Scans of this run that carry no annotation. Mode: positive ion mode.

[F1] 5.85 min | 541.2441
87.041|43
87.063|42
101.081|62
102.090|268
144.100|937
145.101|43
269.104|53
294.109|48
295.081|44
295.102|42
296.119|52
308.119|96
320.099|39
323.101|91
324.111|102
325.115|57
331.112|57
352.113|43
366.122|133
397.126|45
406.129|40
422.145|170
423.148|45
436.163|80
441.217|48
464.164|86
496.189|45
541.242|1000

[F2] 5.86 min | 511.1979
88.075|108
99.042|26
101.083|88
102.090|306
130.085|197
131.086|57
135.077|31
144.100|756
145.105|62
237.088|26
295.117|41
310.163|28
324.073|32
325.089|57
338.100|48
350.126|657
351.130|193
363.766|26
381.129|58
382.122|34
382.170|47
406.119|94
408.131|28
418.121|36
424.124|75
425.137|34
495.213|30
511.196|1000

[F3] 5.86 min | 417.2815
163.076|10
163.146|10
165.076|17
195.096|11
202.222|9
229.136|12
246.155|10
283.175|13
287.978|12
311.229|9
325.169|12
329.200|12
332.242|11
333.211|10
334.265|15
338.192|20
356.184|9
363.214|19
382.147|10
389.195|11
398.293|14
399.221|10
414.867|11
415.146|11
415.226|119
415.262|151
415.336|23
417.281|1000

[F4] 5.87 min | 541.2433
87.069|72
102.086|119
144.102|802
145.102|106
221.146|63
223.112|81
232.116|72
260.037|74
268.171|74
288.211|61
296.114|128
297.117|72
308.111|81
321.112|126
323.107|169
340.957|63
366.124|72
370.104|70
373.252|63
386.225|65
396.921|67
406.174|106
422.084|67
422.144|106
464.158|135
539.253|79
539.320|126
541.245|1000

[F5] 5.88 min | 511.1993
88.074|129
102.089|157
113.058|24
130.085|325
144.100|524
145.103|46
237.146|27
291.147|21
294.107|21
295.124|32
322.133|27
323.120|20
324.083|30
326.109|24
338.087|30
350.128|1000
351.131|312
352.130|26
382.149|51
385.118|21
406.132|31
407.118|22
424.128|56
479.202|23
497.223|21
509.225|20
511.198|779

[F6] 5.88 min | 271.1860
76.039|52
87.068|31
113.090|27
117.072|38
119.079|29
121.059|70
121.103|49
133.064|27
149.132|31
156.096|34
180.964|31
191.142|27
192.122|24
197.114|22
209.156|27
210.182|22
221.098|29
229.026|38
237.176|41
243.055|38
251.133|22
252.142|22
253.110|41
253.179|28
254.092|22
255.154|51
266.081|22
271.188|1000

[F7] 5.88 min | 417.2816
97.060|22
111.117|21
125.090|25
129.068|23
151.078|24
153.087|21
204.097|22
210.190|22
248.052|23
259.033|23
269.149|25
286.091|26
287.090|30
293.151|27
320.165|26
323.175|22
350.198|26
356.286|27
357.299|33
357.766|24
362.156|22
379.149|22
399.230|25
415.178|46
415.228|349
415.265|287
415.719|22
417.280|1000

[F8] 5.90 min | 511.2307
88.074|112
102.089|176
130.084|392
144.102|269
145.105|44
224.117|49
240.212|35
245.070|34
249.170|35
255.098|42
294.107|31
295.123|98
306.730|33
319.107|31
321.138|36
322.108|35
324.074|41
325.118|38
350.127|1000
351.131|106
352.129|53
359.196|33
382.159|53
418.123|51
459.161|43
464.330|43
508.365|42
511.227|234

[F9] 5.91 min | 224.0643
91.053|256
95.083|281
111.077|281
118.976|317
121.062|305
123.115|293
123.129|329
134.065|219
157.100|244
160.991|305
165.128|512
172.117|475
173.077|232
177.074|232
179.137|146
191.000|1000
196.948|183
198.990|317
205.048|256
206.151|256
206.254|342
207.031|671
207.098|183
208.031|585
209.021|610
210.013|354
211.005|524
222.044|207

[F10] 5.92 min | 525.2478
102.090|208
103.096|26
144.100|699
145.105|34
255.159|51
292.099|22
294.102|21
295.110|44
307.122|24
323.108|55
324.081|33
338.090|28
339.096|26
345.121|24
346.108|21
346.136|34
363.141|38
364.110|21
374.128|65
375.140|28
406.155|265
407.156|98
424.126|71
448.122|44
448.162|90
480.197|53
522.315|30
525.246|1000

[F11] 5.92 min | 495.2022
87.066|39
102.090|381
144.100|557
182.125|27
277.138|75
278.140|27
303.086|52
305.105|34
306.109|27
324.080|84
325.086|43
333.096|90
336.145|30
346.126|30
365.127|146
375.099|37
376.108|96
377.106|30
378.115|35
398.326|30
408.131|190
418.113|79
419.118|55
492.271|45
493.202|42
493.226|43
493.291|31
495.203|1000

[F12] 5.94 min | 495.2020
87.066|28
88.075|18
100.077|22
101.081|43
102.089|262
130.081|18
144.101|564
145.103|75
222.111|12
277.138|63
279.153|13
324.070|60
325.072|16
326.103|16
333.102|38
334.105|20
349.081|17
358.096|16
362.092|12
365.126|98
366.133|45
375.113|17
376.109|137
376.148|13
408.133|86
409.134|30
418.118|56
495.203|1000

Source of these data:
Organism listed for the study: Sediment community
Instrument: maXis
Study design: Standards and controls accompanying a study of the metabolome of Belizean sediment. The runs include pure compound standards, a resin blank and sediment extracts made with different solvents.
Method: maXis
Material: sediment extract
Study: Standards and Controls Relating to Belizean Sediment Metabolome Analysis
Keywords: Sediment metabolome
